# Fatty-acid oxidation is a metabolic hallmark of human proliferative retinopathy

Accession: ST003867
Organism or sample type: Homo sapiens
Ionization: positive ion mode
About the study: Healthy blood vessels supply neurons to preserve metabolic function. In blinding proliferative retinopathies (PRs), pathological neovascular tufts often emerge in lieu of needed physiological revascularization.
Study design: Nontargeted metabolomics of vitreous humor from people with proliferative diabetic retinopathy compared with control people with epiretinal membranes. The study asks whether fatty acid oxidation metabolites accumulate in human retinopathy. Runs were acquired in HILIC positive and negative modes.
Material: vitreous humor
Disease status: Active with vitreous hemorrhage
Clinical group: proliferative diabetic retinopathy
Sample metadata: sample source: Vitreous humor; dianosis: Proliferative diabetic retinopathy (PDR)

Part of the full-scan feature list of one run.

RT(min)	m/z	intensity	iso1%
1.64	656.226	1.2e5	52
1.64	501.376	1.2e5	-
1.64	607.392	1.2e5	-
1.64	656.546	1.1e5	-
1.65	628.195	1.6e6	43
1.65	638.337	6.2e5	37
1.65	488.395	4.7e5	30
1.65	519.139	3.4e5	43
1.65	482.405	3.1e5	-
1.65	462.147	2.5e5	-
1.65	582.207	1.7e5	-
1.65	666.368	1.6e5	39
1.65	636.556	1.1e5	51
1.65	355.070	7.7e5	-
1.65	447.347	6.8e5	32
1.65	468.390	4.6e5	-
1.65	473.345	1.4e5	-
1.65	357.067	1.3e5	-
1.65	656.510	1.3e5	-
1.66	554.176	8.4e5	36
1.66	433.331	7.4e5	26
1.66	659.287	2.2e5	48
1.66	374.097	1.5e5	-
1.66	537.149	1.4e5	88
1.66	248.059	1.3e5	-
1.66	275.164	1.2e5	-
1.67	72.702	2.6e5	-
1.67	224.063	2.3e5	-
1.67	356.069	1.6e5	-
1.67	70.922	1.6e5	-
1.67	85.101	1.5e5	-
1.68	223.064	1.7e6	5
1.68	445.120	1.5e6	29
1.68	371.316	9.0e5	27
1.68	70.810	6.2e5	-
1.68	531.274	5.7e5	40
1.68	682.363	4.6e5	38
1.68	463.130	3.2e5	-
1.68	70.810	2.6e5	-
1.68	113.132	2.2e5	-
1.68	299.062	2.1e5	-
1.68	431.179	2.1e5	-
1.68	409.183	1.8e5	-
1.68	502.410	1.5e5	-
1.68	581.243	1.4e5	-
1.68	405.300	1.2e5	-
1.68	281.051	1.2e5	-
1.68	322.078	1.2e5	-
1.69	377.229	9.2e5	16
1.69	429.373	8.8e5	22
1.69	297.082	8.5e5	-
1.69	247.133	5.8e5	-
1.69	99.117	5.4e5	-
1.69	377.269	5.1e5	24
1.69	71.086	4.5e5	-
1.69	190.071	3.7e5	-
1.69	474.379	2.1e5	-
1.69	167.055	2.0e5	-
1.69	298.082	1.5e5	-
1.69	399.347	1.5e5	-
1.69	299.079	1.4e5	-
1.69	413.266	1.2e5	-
1.69	437.435	1.2e5	-
1.69	489.312	1.2e5	-
1.69	261.149	1.2e5	-
1.69	425.399	1.1e5	-
1.70	619.491	4.5e5	41
1.70	495.263	1.5e5	-
1.70	591.461	1.4e5	-
1.70	411.383	1.2e5	-
1.70	465.430	1.2e5	-
1.70	533.456	1.2e5	-
1.70	448.400	1.1e5	-
1.71	559.472	3.3e5	33
1.71	81.045	3.0e5	-
1.71	245.226	2.3e5	-
1.71	561.488	2.3e5	37
1.71	403.233	2.1e5	-
1.71	490.308	1.9e5	-
1.71	518.339	1.7e5	-
1.71	407.388	1.3e5	-
1.71	551.467	1.1e5	-
1.72	420.332	1.2e6	15
1.72	171.138	1.0e6	-
1.72	263.237	9.4e5	17
1.72	577.483	9.0e5	34
1.72	313.274	5.1e5	21
1.72	251.201	4.8e5	17
1.72	575.467	4.4e5	27
1.72	617.475	3.6e5	43
1.72	595.493	3.5e5	39
1.72	579.499	3.4e5	42
1.72	467.373	2.8e5	35
1.72	405.373	2.7e5	-
1.72	97.101	2.5e5	-
1.72	395.388	2.5e5	-
1.72	519.404	2.4e5	-
1.72	403.305	2.3e5	-
1.72	409.201	2.2e5	-
1.72	435.347	2.1e5	-
1.72	495.404	2.1e5	-
1.72	315.253	1.8e5	-
1.72	189.164	1.7e5	-
1.72	423.383	1.7e5	-
1.72	421.368	1.7e5	-
1.72	453.357	1.7e5	-
1.72	593.477	1.7e5	-
1.72	409.368	1.6e5	-
1.72	491.372	1.6e5	-
1.72	391.357	1.6e5	-
1.72	329.159	1.5e5	-
1.72	477.394	1.5e5	-
1.72	557.456	1.4e5	-
1.72	582.247	1.4e5	-
1.72	572.416	1.4e5	-
1.72	632.437	1.3e5	-
1.72	584.263	1.1e6	-
1.72	585.271	1.1e6	31
1.72	299.139	7.7e5	19
1.72	788.287	4.9e5	36
1.72	469.389	4.6e5	28
1.72	353.341	3.2e5	-
1.72	462.210	3.2e5	-
1.72	253.253	2.1e5	-
1.72	523.436	2.0e5	-
1.72	465.357	1.8e5	-
1.72	449.362	1.6e5	-
1.72	325.310	1.6e5	-
1.72	425.362	1.6e5	-
1.72	433.367	1.5e5	-
1.72	389.269	1.4e5	-
1.72	337.310	1.4e5	-
1.72	549.451	1.3e5	-
1.72	407.352	1.3e5	-
1.72	505.425	1.3e5	-
1.72	393.336	1.2e5	-
1.72	481.425	1.2e5	-
1.72	399.326	1.2e5	-
1.73	395.206	1.7e6	22
1.73	251.047	1.3e6	12
1.73	190.050	1.2e6	11
1.73	556.275	1.1e6	28
1.73	467.228	8.8e5	21
1.73	123.079	7.1e5	-
1.73	668.255	5.9e5	35
1.73	85.076	5.3e5	-
1.73	521.420	4.8e5	41
1.73	207.174	4.5e5	-
1.73	225.185	4.4e5	-
1.73	475.297	2.9e5	-
1.73	113.096	2.8e5	-
1.73	381.336	2.8e5	-
1.73	546.233	2.4e5	-
1.73	554.463	2.2e5	-
1.73	337.144	2.1e5	-
1.73	439.378	1.9e5	-
1.73	604.406	1.7e5	-
1.73	503.409	1.6e5	-
1.73	317.115	1.6e5	-
1.73	505.183	1.6e5	-
1.73	451.378	1.5e5	-
1.73	407.316	1.3e5	-
1.73	317.269	1.3e5	-
1.73	345.257	1.2e5	-
1.73	393.373	1.1e5	-
1.73	517.388	1.1e5	-
1.74	223.096	1.2e6	12
1.74	489.212	8.8e5	29
1.74	287.222	7.9e5	-
1.74	304.248	6.3e5	-
1.74	283.263	5.4e5	-
1.74	343.154	5.3e5	21
1.74	313.143	5.2e5	-
1.74	289.237	3.7e5	-
1.74	297.279	3.4e5	-
1.74	293.175	3.1e5	-
1.74	285.242	2.7e5	-
1.74	121.028	2.7e5	-
1.74	91.054	2.6e5	-
1.74	259.190	2.4e5	-
1.74	294.206	2.3e5	-
1.74	233.190	2.0e5	-
1.74	295.263	2.0e5	-
1.74	596.234	1.8e5	-
1.74	323.294	1.8e5	-
1.74	265.253	1.6e5	-
1.74	211.206	1.6e5	-
1.74	539.431	1.5e5	-
1.74	493.389	1.4e5	-
1.74	409.331	1.3e5	-
1.74	143.070	1.3e5	-
1.74	590.390	1.2e5	-
1.74	353.305	1.1e5	-
1.74	483.368	1.1e5	-
1.74	197.190	1.1e5	-
1.75	116.053	1.1e6	-
1.75	311.294	6.3e5	23
1.75	271.227	2.9e5	-
1.75	369.125	2.1e5	-
1.75	277.180	2.0e5	-
1.75	439.342	1.6e5	-
1.75	157.122	1.5e5	-
1.75	528.223	1.5e5	-
1.75	441.321	1.4e5	-
1.75	365.305	1.3e5	-
1.75	511.194	1.3e5	-
1.75	351.326	1.2e5	-
1.75	367.321	1.2e5	-
1.75	125.132	1.1e5	-
1.76	321.166	1.3e6	16
1.76	327.078	7.5e5	17
1.76	378.212	5.3e5	-
1.76	253.216	5.1e5	-
1.76	339.289	3.5e5	-
1.76	353.138	2.9e5	-
1.76	156.138	2.9e5	-
1.76	397.331	2.6e5	-
1.76	540.447	2.3e5	-
1.76	512.285	2.0e5	-
1.76	562.322	1.8e5	-
1.76	397.295	1.7e5	-
1.76	518.260	1.6e5	-
1.76	351.289	1.5e5	-
1.76	423.347	1.4e5	-
1.77	297.242	8.8e5	22
1.77	255.232	5.3e5	-
1.77	446.239	5.3e5	22
1.77	504.280	4.8e5	28
1.77	307.263	2.2e5	-
1.77	327.253	2.2e5	-
1.77	309.279	2.1e5	-
1.77	287.237	1.9e5	-
1.77	526.431	1.8e5	-
1.77	305.247	1.8e5	-
1.77	341.269	1.7e5	-
1.77	572.379	1.6e5	-
1.77	314.269	1.6e5	-
1.77	553.390	1.3e5	-
1.77	414.300	1.2e5	-
1.78	269.247	1.5e6	17
1.78	442.171	1.4e6	19
1.78	281.102	7.6e5	-
1.78	578.260	7.2e5	38
1.78	206.154	5.4e5	-
1.78	355.284	3.5e5	-
1.78	273.185	3.3e5	-
1.78	137.132	3.1e5	-
1.78	734.277	3.0e5	42
1.78	512.416	2.7e5	-
1.78	337.274	2.4e5	-
1.78	323.258	2.3e5	-
1.78	235.206	2.0e5	-
1.78	315.123	2.0e5	-
1.78	425.326	1.8e5	-
1.78	311.258	1.7e5	-
1.78	379.320	1.6e5	-
1.78	237.221	1.6e5	-
1.78	583.215	1.6e5	-
1.78	225.221	1.4e5	-
1.78	411.310	1.3e5	-
1.78	241.216	6.4e5	-
1.78	362.217	4.1e5	-
1.78	425.144	2.2e5	-
1.78	309.242	2.1e5	-
1.78	291.232	2.0e5	-
1.78	359.149	2.0e5	-
1.78	183.174	1.9e5	-
1.78	325.274	1.8e5	-
1.78	303.232	1.8e5	-
1.78	193.195	1.2e5	-
1.78	233.226	1.2e5	-
1.79	167.034	7.2e5	-
1.79	614.244	5.0e5	32
1.79	277.216	4.3e5	-
1.79	376.175	3.9e5	-
1.79	105.033	3.5e5	-
1.79	267.232	3.1e5	-
1.79	597.218	2.1e5	-
1.79	293.247	2.1e5	-
1.79	273.221	2.1e5	-
1.79	195.174	2.0e5	-
1.79	492.223	2.0e5	-
1.79	271.206	2.0e5	-
1.79	316.212	2.0e5	-
1.79	339.253	1.9e5	-
1.79	177.164	1.8e5	-
1.79	383.279	1.7e5	-
1.79	225.091	1.7e5	-
1.79	353.268	1.7e5	-
1.79	485.239	1.6e5	-
1.79	367.284	1.5e5	-
1.79	251.237	1.4e5	-
1.80	502.244	1.5e6	29
1.80	295.227	1.2e6	21
1.80	435.295	1.0e6	23
1.80	333.076	8.8e5	25
1.80	341.196	6.7e5	24
1.80	330.264	5.9e5	-
1.80	194.118	5.4e5	-
1.80	430.244	5.1e5	21
1.80	239.201	4.6e5	-
1.80	270.279	4.2e5	-
1.80	502.265	4.0e5	-
1.80	289.216	3.9e5	-
1.80	457.277	3.9e5	-
1.80	317.196	3.1e5	-
1.80	283.079	3.1e5	-
1.80	165.164	2.9e5	-
1.80	283.227	2.7e5	-
1.80	315.196	2.5e5	-
1.80	120.044	2.4e5	-
1.80	325.237	2.4e5	-
1.80	223.206	2.1e5	-
1.80	307.227	2.0e5	-
1.80	249.221	1.7e5	-
1.80	203.179	1.7e5	-
1.80	480.353	1.6e5	-
1.80	358.295	1.6e5	-
1.80	355.248	1.5e5	-
1.80	369.263	1.4e5	-
1.80	256.227	1.1e5	-
1.81	227.200	1.0e6	14
1.81	313.237	8.2e5	19
1.81	247.087	6.3e5	-
1.81	265.216	4.1e5	-
1.81	213.185	4.0e5	-
1.81	435.201	3.9e5	-
1.81	151.148	3.9e5	-
1.81	269.211	3.1e5	-
1.81	361.237	2.8e5	-
1.81	177.055	2.4e5	-
1.81	299.222	1.6e5	-
1.81	255.113	1.4e5	-
1.81	287.201	1.3e5	-
1.81	320.207	1.3e5	-
1.82	267.195	1.1e6	18
1.82	322.180	1.1e6	26
1.82	180.102	6.9e5	-
1.82	462.202	5.1e5	34
1.82	285.206	5.0e5	-
1.82	325.136	4.8e5	-
1.82	209.190	4.5e5	-
1.82	281.211	3.5e5	-
1.82	115.039	3.1e5	-
1.82	275.237	2.3e5	-
1.82	568.428	2.0e5	-
1.82	321.242	1.7e5	-
1.82	155.143	1.3e5	-
1.82	420.259	1.3e5	-
1.82	337.237	1.3e5	-
1.82	247.169	1.1e5	-
1.83	219.195	1.2e6	15
1.83	255.195	5.5e5	-
1.83	473.251	3.6e5	-
1.83	438.158	3.0e5	-
1.83	302.233	2.9e5	-
1.83	293.092	2.4e5	-
1.83	553.187	2.3e5	-
1.83	145.122	2.0e5	-
1.83	362.094	2.0e5	-
1.83	284.141	1.9e5	-
1.83	236.222	1.9e5	-
1.83	278.069	1.7e5	-
1.83	81.033	1.6e5	-
1.83	294.155	1.5e5	-
1.83	238.188	1.4e5	-
1.83	353.232	1.3e5	-
1.84	322.122	8.6e5	-
1.84	478.205	7.9e5	24
1.84	262.074	6.5e5	-
1.84	162.055	5.5e5	-
1.84	235.169	4.9e5	-
1.84	446.208	4.8e5	-
1.84	191.179	3.7e5	-
1.84	322.186	2.7e5	-
1.84	241.180	2.6e5	-
1.84	293.211	2.2e5	-
1.84	127.123	2.2e5	-
1.84	166.086	2.1e5	-
1.84	341.232	1.9e5	-
1.84	408.223	1.8e5	-
1.84	383.243	1.8e5	-
1.84	205.195	1.6e5	-
1.84	351.253	1.6e5	-
1.84	319.227	1.5e5	-
1.84	367.248	1.4e5	-
1.84	275.201	1.4e5	-
1.84	213.076	1.3e5	-
1.85	334.186	1.4e6	14
1.85	418.176	1.3e6	25
1.85	261.066	8.6e5	-
1.85	388.160	8.0e5	-
1.85	327.008	6.9e5	-
1.85	227.091	6.3e5	-
1.85	329.005	6.1e5	-
1.85	449.149	6.0e5	-
1.85	299.113	5.6e5	-
1.85	478.234	4.5e5	-
1.85	302.196	4.1e5	-
1.85	304.175	3.5e5	-
